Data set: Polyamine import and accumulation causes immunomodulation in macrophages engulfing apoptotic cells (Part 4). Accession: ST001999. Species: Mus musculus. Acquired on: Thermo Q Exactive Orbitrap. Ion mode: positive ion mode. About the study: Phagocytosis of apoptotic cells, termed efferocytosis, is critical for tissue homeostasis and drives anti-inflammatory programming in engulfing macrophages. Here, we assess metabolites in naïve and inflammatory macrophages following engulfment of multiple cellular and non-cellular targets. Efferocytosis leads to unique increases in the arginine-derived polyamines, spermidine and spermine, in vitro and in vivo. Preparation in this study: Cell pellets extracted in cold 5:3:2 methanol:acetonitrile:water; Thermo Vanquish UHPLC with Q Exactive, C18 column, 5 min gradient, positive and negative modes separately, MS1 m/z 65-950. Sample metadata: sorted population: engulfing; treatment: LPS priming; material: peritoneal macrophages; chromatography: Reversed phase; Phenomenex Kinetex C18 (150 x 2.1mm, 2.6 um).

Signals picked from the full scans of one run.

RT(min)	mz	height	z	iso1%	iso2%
0.64	348.078	2.1e6	-	-	-
0.64	112.896	2.1e6	-	-	-
0.65	80.948	1.2e8	-	-	-
0.65	82.946	4.1e7	-	-	-
0.65	138.906	1.7e7	-	-	-
0.65	96.922	1.5e7	-	-	-
0.65	219.026	1.5e7	1	6	5
0.65	104.107	1.2e7	-	-	-
0.65	261.087	1.0e7	1	9	-
0.65	140.903	1.0e7	-	-	-
0.65	225.034	8.4e6	-	-	-
0.65	188.175	8.1e6	-	-	-
0.65	324.807	6.6e6	-	-	-
0.65	322.810	5.0e6	-	-	-
0.65	382.766	4.8e6	-	-	-
0.65	98.919	4.6e6	-	-	-
0.65	271.039	3.8e6	-	-	-
0.65	283.069	3.4e6	-	-	-
0.65	384.763	3.2e6	-	-	-
0.65	380.769	3.1e6	-	-	-
0.65	326.804	3.0e6	-	-	-
0.65	440.724	2.6e6	-	-	-
0.65	328.998	2.3e6	-	-	-
0.65	113.108	2.3e6	-	-	-
0.65	442.721	1.9e6	-	-	-
0.65	121.975	1.7e6	-	-	-
0.65	142.901	1.6e6	-	-	-
0.65	203.052	1.6e8	1	7	1
0.65	256.820	1.6e7	-	-	-
0.65	196.865	1.3e7	-	-	-
0.65	254.823	1.3e7	-	-	-
0.65	198.862	1.2e7	-	-	-
0.65	383.115	1.1e7	1	13	-
0.65	258.817	7.8e6	-	-	-
0.65	83.061	7.5e6	-	-	-
0.65	239.105	7.2e6	1	7	-
0.65	314.778	5.7e6	-	-	-
0.65	244.079	4.8e6	1	9	-
0.65	372.737	4.4e6	-	-	-
0.65	316.776	3.6e6	-	-	-
0.65	374.734	3.4e6	-	-	-
0.65	312.781	3.3e6	-	-	-
0.65	200.859	3.3e6	-	-	-
0.65	272.794	3.1e6	-	-	-
0.65	430.695	2.6e6	-	-	-
0.65	432.693	2.5e6	-	-	-
0.65	370.740	2.3e6	-	-	-
0.65	270.797	2.1e6	-	-	-
0.65	214.836	1.7e6	-	-	-
0.65	260.814	1.6e6	-	-	-
0.65	212.839	1.6e6	-	-	-
0.65	277.061	1.6e6	-	-	-
0.66	318.969	9.7e6	1	6	61
0.66	261.011	6.6e6	-	-	-
0.66	323.011	6.3e6	1	7	-
0.66	376.927	5.1e6	-	-	-
0.66	378.924	4.9e6	-	-	-
0.66	105.111	4.0e6	-	-	-
0.66	494.841	3.0e6	-	-	-
0.66	380.969	2.4e6	-	-	-
0.66	263.008	2.2e6	-	-	-
0.66	496.838	2.0e6	-	-	-
0.66	148.060	1.9e6	-	-	-
0.66	147.076	1.9e6	-	-	-
0.66	492.844	1.8e6	-	-	-
0.66	380.921	1.5e6	-	-	-
0.66	132.077	2.3e7	1	3	-
0.66	162.112	4.1e6	-	-	-
0.67	116.071	8.5e6	1	5	-
0.67	98.985	3.7e7	-	-	-
0.67	146.117	2.0e6	-	-	-
0.67	224.128	1.7e6	-	-	-
0.68	74.061	3.8e7	1	6	-
0.68	204.123	6.9e6	1	8	-
0.68	112.051	6.7e6	-	-	-
0.68	118.086	5.3e6	-	-	-
0.68	194.117	5.0e6	1	10	-
0.68	139.050	3.5e6	-	-	-
0.68	148.043	2.7e6	-	-	-
0.68	121.040	2.1e6	-	-	-
0.68	192.138	1.5e6	-	-	-
0.68	132.102	3.7e6	1	8	-
0.69	142.948	4.8e7	-	-	-
0.69	164.930	4.6e7	-	-	-
0.69	83.061	3.6e7	-	-	-
0.69	222.888	1.0e7	-	-	-
0.69	74.097	9.0e6	-	-	-
0.69	76.040	7.1e6	-	-	-
0.69	280.846	5.8e6	-	-	-
0.69	258.865	5.4e6	-	-	-
0.69	180.904	5.1e6	-	-	-
0.69	282.844	3.6e6	-	-	-
0.69	260.862	3.6e6	-	-	-
0.69	224.885	3.5e6	-	-	-
0.69	338.805	2.5e6	-	-	-
0.69	200.906	2.5e6	-	-	-
0.69	340.802	2.4e6	-	-	-
0.69	316.823	2.1e6	-	-	-
0.69	158.922	2.0e6	-	-	-
0.69	318.820	2.0e6	-	-	-
